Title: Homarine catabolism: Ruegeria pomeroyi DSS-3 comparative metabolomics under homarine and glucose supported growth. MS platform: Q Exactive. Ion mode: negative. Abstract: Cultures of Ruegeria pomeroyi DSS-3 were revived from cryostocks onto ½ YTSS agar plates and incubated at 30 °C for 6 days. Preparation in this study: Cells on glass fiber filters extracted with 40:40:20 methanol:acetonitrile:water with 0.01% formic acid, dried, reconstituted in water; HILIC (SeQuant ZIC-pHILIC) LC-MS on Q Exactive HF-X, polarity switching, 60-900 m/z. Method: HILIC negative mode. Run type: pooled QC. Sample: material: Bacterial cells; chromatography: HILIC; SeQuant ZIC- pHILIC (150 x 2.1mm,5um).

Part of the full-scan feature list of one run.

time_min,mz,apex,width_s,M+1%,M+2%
8.38,264.736,7.5e4,10,-,-
8.38,262.739,5.6e4,8,-,-
8.38,496.853,5.5e4,12,-,-
8.38,424.710,3.9e4,9,-,-
8.38,181.841,3.2e4,5,-,-
8.39,163.062,2.7e5,14,-,-
8.39,123.055,2.5e5,31,-,-
8.39,150.066,2.5e5,16,-,-
8.39,65.997,2.4e5,10,-,-
8.39,157.051,2.4e5,6,-,-
8.39,186.078,2.3e5,4,-,-
8.39,110.035,2.2e5,20,-,-
8.39,220.894,2.2e5,14,-,-
8.39,66.008,1.9e5,9,-,-
8.39,147.067,1.9e5,6,-,-
8.39,354.877,1.8e5,13,-,-
8.39,107.024,1.8e5,4,-,-
8.39,111.055,1.6e5,6,-,-
8.39,175.062,1.5e5,19,-,-
8.39,108.055,1.2e5,18,-,-
8.39,173.082,1.2e5,15,-,-
8.39,172.062,1.2e5,33,-,-
8.39,96.055,1.1e5,12,-,-
8.39,67.029,8.4e4,16,-,-
8.39,162.078,7.3e4,38,-,-
8.39,160.062,7.3e4,24,-,-
8.39,161.046,7.2e4,15,-,-
8.39,200.094,7.1e4,31,-,-
8.39,161.082,6.8e4,7,-,-
8.39,140.045,6.2e4,12,-,-
8.39,372.118,5.0e4,16,-,-
8.41,138.066,1.5e5,18,-,-
8.41,99.019,1.4e5,56,-,-
8.41,114.018,1.3e5,15,-,-
8.41,95.024,1.3e5,6,-,-
8.41,134.071,1.2e5,25,-,-
8.41,108.019,1.1e5,7,-,-
8.41,61.004,7.6e4,24,-,-
8.41,158.844,6.6e4,14,-,-
8.41,290.007,5.3e4,18,-,-
8.41,187.097,3.4e4,10,-,-
8.43,302.682,1.2e5,21,-,-
8.43,286.731,6.2e4,15,-,-
8.43,115.006,5.1e4,14,-,-
8.43,198.798,4.6e4,13,-,-
8.48,307.677,7.6e4,23,-,-
8.48,374.116,4.7e4,18,-,-
8.49,198.078,1.1e5,12,-,-
8.49,90.009,9.7e4,6,-,-
8.49,255.881,8.5e4,28,-,-
8.49,185.082,7.4e4,21,-,-
8.49,108.038,5.8e4,27,-,-
8.49,174.067,5.6e4,9,-,-
8.49,226.760,4.9e4,19,-,-
8.49,156.056,4.5e4,6,-,-
8.49,203.093,4.4e4,25,-,-
8.49,132.019,3.6e4,8,-,-
8.49,129.029,3.4e4,9,-,-
8.51,187.062,8.7e4,33,-,-
8.52,330.861,2.5e5,15,-,-
8.52,61.016,6.9e4,9,-,-
8.52,410.836,4.8e4,12,-,-
8.54,332.859,2.7e5,30,14,-
8.56,146.035,6.6e4,37,-,-
8.56,115.002,4.3e4,52,-,-
8.56,408.839,3.6e4,11,-,-
8.56,94.913,3.1e4,5,-,-
8.57,213.073,7.8e4,14,-,-
8.57,139.050,4.6e4,41,-,-
8.57,165.894,4.0e4,19,-,-
8.57,331.861,3.4e4,12,-,-
8.59,98.023,1.4e5,195,-,-
8.59,69.008,9.6e4,7,-,-
8.59,67.029,8.8e4,24,-,-
8.59,96.008,8.6e4,10,-,-
8.59,166.061,6.3e4,12,-,-
8.59,98.035,4.9e4,17,-,-
8.59,104.024,4.5e4,10,-,-
8.59,187.097,3.6e4,25,-,-
8.59,179.056,3.5e4,12,-,-
8.60,163.896,4.4e4,15,-,-
8.60,120.019,4.0e4,19,-,-
8.62,102.055,1.2e5,71,-,-
8.62,227.201,4.7e4,61,-,-
8.64,281.248,3.5e4,20,-,-
8.64,157.086,2.9e4,7,-,-
8.65,118.040,2.2e5,15,-,-
8.65,90.009,1.0e5,12,-,-
8.65,183.067,7.8e4,6,-,-
8.65,133.040,7.7e4,5,-,-
8.65,191.093,5.1e4,14,-,-
8.65,230.104,5.0e4,9,-,-
8.65,103.998,4.5e4,29,-,-
8.65,206.046,4.0e4,28,-,-
8.67,105.045,2.6e5,15,-,-
8.67,136.051,2.5e5,10,-,-
8.67,110.035,1.5e5,8,-,-
8.67,189.077,1.3e5,22,-,-
8.67,146.071,1.1e5,9,-,-
8.67,202.073,8.9e4,38,-,-
